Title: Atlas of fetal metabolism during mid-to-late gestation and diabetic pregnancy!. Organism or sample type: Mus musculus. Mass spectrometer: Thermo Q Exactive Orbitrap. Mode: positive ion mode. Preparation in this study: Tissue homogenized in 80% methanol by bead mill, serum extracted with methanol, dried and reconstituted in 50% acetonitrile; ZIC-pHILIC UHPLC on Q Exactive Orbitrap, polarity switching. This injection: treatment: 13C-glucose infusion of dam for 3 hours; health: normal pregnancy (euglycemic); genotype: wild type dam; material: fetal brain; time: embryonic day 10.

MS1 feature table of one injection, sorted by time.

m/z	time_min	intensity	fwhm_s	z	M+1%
294.2058	22.86	1.5e4	17	-	-
255.2315	22.86	1.5e4	24	-	-
316.2838	22.86	1.3e4	17	-	-
249.1849	22.86	1.3e4	20	-	-
408.3679	22.86	1.2e4	20	-	-
482.4041	22.86	1.2e4	17	-	-
460.2686	22.86	1.1e4	13	-	-
268.1903	22.86	1.1e4	20	-	-
232.1904	22.86	1.1e4	31	-	-
190.1437	22.86	8.1e3	363	-	-
256.9830	22.86	7.9e3	281	-	-
296.0509	22.86	6.8e3	20	-	-
279.1586	22.92	2.4e5	20	1	16
149.0232	22.92	1.8e5	24	1	10
278.2109	22.92	1.6e5	20	1	18
290.2684	22.92	1.6e5	24	1	16
415.2107	22.92	9.3e4	20	1	25
295.2375	22.92	8.4e4	20	1	22
205.0858	22.92	5.5e4	24	-	-
122.0813	22.92	5.1e4	355	-	-
447.9134	22.92	3.9e4	17	-	-
258.2423	22.92	3.8e4	20	-	-
346.9811	22.92	3.7e4	248	-	-
449.9110	22.92	3.7e4	17	-	-
332.2789	22.92	3.5e4	20	-	-
244.2267	22.92	3.0e4	20	-	-
430.8871	22.92	2.9e4	17	-	-
267.2060	22.92	2.6e4	20	-	-
353.2655	22.92	2.6e4	17	-	-
418.8925	22.92	2.6e4	27	-	-
166.0861	22.92	2.5e4	24	-	-
330.2168	22.92	2.4e4	20	-	-
293.2217	22.92	2.4e4	20	-	-
370.2329	22.92	2.4e4	27	-	-
381.2966	22.92	2.3e4	17	-	-
216.1956	22.92	2.3e4	24	-	-
378.8999	22.92	2.1e4	27	-	-
432.8846	22.92	2.1e4	17	-	-
234.1849	22.92	2.1e4	24	-	-
246.1960	22.92	1.9e4	20	-	-
310.2007	22.92	1.9e4	20	-	-
452.8803	22.92	1.9e4	24	-	-
370.9813	22.92	1.8e4	31	-	-
230.2110	22.92	1.8e4	27	-	-
226.1797	22.92	1.8e4	24	-	-
445.9168	22.92	1.8e4	14	-	-
376.3413	22.92	1.7e4	20	-	-
316.1877	22.92	1.6e4	20	-	-
240.1957	22.92	1.5e4	17	-	-
328.2013	22.92	1.4e4	20	-	-
545.9983	22.92	1.4e4	24	-	-
335.1570	22.92	1.4e4	24	-	-
348.3100	22.92	1.3e4	17	-	-
286.2738	22.92	1.3e4	17	-	-
201.1849	22.92	1.3e4	24	-	-
313.9825	22.92	1.2e4	96	-	-
311.9442	22.92	1.2e4	20	-	-
241.2161	22.92	1.0e4	17	-	-
221.0168	22.92	9.8e3	37	-	-
204.1595	22.92	9.3e3	37	-	-
119.0857	22.92	9.3e3	38	-	-
287.2212	22.92	8.8e3	13	-	-
292.2841	22.92	8.4e3	14	-	-
468.3886	22.92	7.8e3	13	-	-
238.1798	22.97	1.0e5	20	1	15
117.0701	22.97	9.6e4	24	1	12
212.0130	22.97	9.1e4	48	-	-
158.1538	22.97	8.5e4	24	-	-
383.2169	22.97	8.2e4	27	1	22
212.1786	22.97	6.5e4	27	1	17
228.2319	22.97	6.4e4	20	-	-
330.1693	22.97	5.8e4	24	1	23
200.2007	22.97	5.7e4	17	-	-
172.1694	22.97	5.2e4	20	-	-
224.2006	22.97	5.2e4	20	-	-
190.0497	22.97	3.9e4	24	-	-
401.2469	22.97	3.8e4	27	-	-
272.2580	22.97	3.8e4	24	-	-
405.1989	22.97	3.8e4	24	-	-
186.1851	22.97	3.6e4	20	-	-
212.0629	22.97	3.6e4	49	-	-
222.1486	22.97	3.4e4	24	-	-
210.1852	22.97	3.4e4	20	-	-
200.1643	22.97	3.4e4	27	-	-
231.1160	22.97	3.1e4	24	-	-
256.0586	22.97	3.1e4	44	-	-
406.2216	22.97	3.1e4	27	-	-
300.2891	22.97	2.7e4	24	-	-
214.2163	22.97	2.6e4	13	-	-
423.2482	22.97	2.4e4	30	-	-
251.1751	22.97	2.2e4	20	-	-
242.2473	22.97	2.2e4	14	-	-
256.2265	22.97	2.1e4	20	-	-
198.1853	22.97	2.1e4	20	-	-
177.1272	22.97	1.9e4	20	-	-
353.2063	22.97	1.9e4	27	-	-
162.1123	22.97	1.9e4	27	-	-
211.1692	22.97	1.9e4	24	-	-
297.1593	22.97	1.9e4	24	-	-
161.0959	22.97	1.8e4	27	-	-
355.3674	22.97	1.8e4	14	-	-
241.0854	22.97	1.8e4	20	-	-
261.1591	22.97	1.8e4	30	-	-
219.0986	22.97	1.8e4	20	-	-
327.0774	22.97	1.7e4	17	-	-
257.2218	22.97	1.7e4	24	-	-
174.1488	22.97	1.6e4	27	-	-
201.1594	22.97	1.6e4	30	-	-
91.0541	22.97	1.5e4	17	-	-
91.0547	22.97	1.5e4	20	-	-
336.3254	22.97	1.4e4	13	-	-
146.1174	22.97	1.4e4	30	-	-
265.1907	22.97	1.4e4	17	-	-
236.1640	22.97	1.2e4	17	-	-
182.1174	22.97	1.2e4	34	-	-
299.2577	22.97	1.1e4	17	-	-
170.1538	22.97	1.1e4	27	-	-
270.2788	22.97	1.1e4	17	-	-
283.2626	22.97	1.1e4	17	-	-
188.1644	22.97	1.1e4	27	-	-
208.1694	22.97	1.0e4	17	-	-
263.2114	22.97	1.0e4	13	-	-
163.0752	22.97	1.0e4	27	-	-
223.1688	22.97	1.0e4	17	-	-
242.2109	22.97	9.9e3	20	-	-
193.1587	22.97	9.9e3	27	-	-
299.3048	22.97	8.9e3	73	-	-
242.1748	22.97	8.5e3	24	-	-
134.0809	22.97	7.4e3	251	-	-
237.1958	23.03	2.3e5	20	1	16
249.1957	23.03	1.5e5	17	1	15
338.3409	23.03	1.3e5	20	1	25
256.2630	23.03	1.0e5	17	1	19
250.1798	23.03	8.4e4	20	1	16
236.0733	23.03	6.1e4	24	-	-
212.1288	23.03	5.2e4	31	-	-
220.1693	23.03	4.4e4	17	-	-
181.1333	23.03	3.4e4	24	-	-
151.0865	23.03	3.3e4	24	-	-
180.1017	23.03	3.0e4	27	-	-
225.1957	23.03	2.8e4	20	-	-
433.3563	23.03	2.5e4	17	-	-
144.1382	23.03	2.1e4	27	-	-
219.0471	23.03	1.9e4	14	-	-
400.8867	23.03	1.9e4	67	-	-
284.2943	23.03	1.9e4	20	-	-
223.1802	23.03	1.8e4	17	-	-
165.1021	23.03	1.6e4	24	-	-
156.1382	23.03	1.5e4	34	-	-
194.1540	23.03	1.5e4	24	-	-
318.9381	23.03	1.5e4	41	-	-
222.1847	23.03	1.4e4	14	-	-
230.1173	23.03	1.4e4	31	-	-
264.2065	23.03	1.2e4	14	-	-
168.1381	23.03	1.2e4	42	-	-
168.1130	23.03	1.1e4	28	-	-
243.1373	23.03	9.8e3	17	-	-
164.1069	23.03	9.7e3	17	-	-
220.1328	23.08	9.3e4	20	1	13
169.1334	23.08	7.2e4	31	-	-
188.9575	23.08	5.1e4	24	-	-
190.9571	23.08	4.6e4	27	-	-
236.2006	23.08	2.6e4	14	-	-
162.0912	23.08	1.8e4	24	-	-
250.9873	23.08	1.7e4	14	-	-
226.1222	23.08	1.5e4	17	-	-
154.1225	23.08	1.3e4	27	-	-
245.2010	23.08	1.3e4	14	-	-
166.1225	23.08	9.6e3	17	-	-
202.1225	23.14	7.9e4	17	-	-
181.1697	23.14	2.4e4	17	-	-
195.1855	23.14	2.3e4	17	-	-
139.1229	23.14	1.8e4	24	-	-
179.1177	23.14	9.3e3	46	-	-
125.1074	23.14	9.0e3	21	-	-
147.0763	23.14	7.3e3	115	-	-
274.2734	23.20	2.6e5	17	1	16
246.2423	23.20	2.5e5	17	1	14
218.2111	23.20	7.6e4	21	-	-
158.0963	23.20	5.3e4	17	-	-
198.0911	23.20	1.5e4	14	-	-
226.1590	23.20	1.3e4	18	-	-
195.1129	23.20	1.3e4	28	-	-
115.0948	23.20	5.0e3	68	-	-
191.1275	23.20	4.7e3	236	-	-
122.0601	23.26	7.4e4	28	-	-
144.0807	23.26	3.3e4	18	-	-
184.1694	23.26	1.8e4	38	-	-
138.0661	23.32	2.4e4	45	-	-
180.0805	23.32	1.0e4	18	-	-
614.5706	23.32	9.5e3	50	-	-
198.0550	23.32	7.8e3	18	-	-
164.9704	23.32	7.5e3	151	-	-
202.9633	23.32	5.8e3	180	-	-
300.9276	23.32	5.6e3	180	-	-
112.0508	23.32	4.9e3	32	-	-
147.0551	23.38	6.7e3	25	-	-
642.6016	23.38	6.2e3	54	-	-
104.0990	23.38	4.4e3	54	-	-
258.2786	23.38	3.9e3	25	-	-
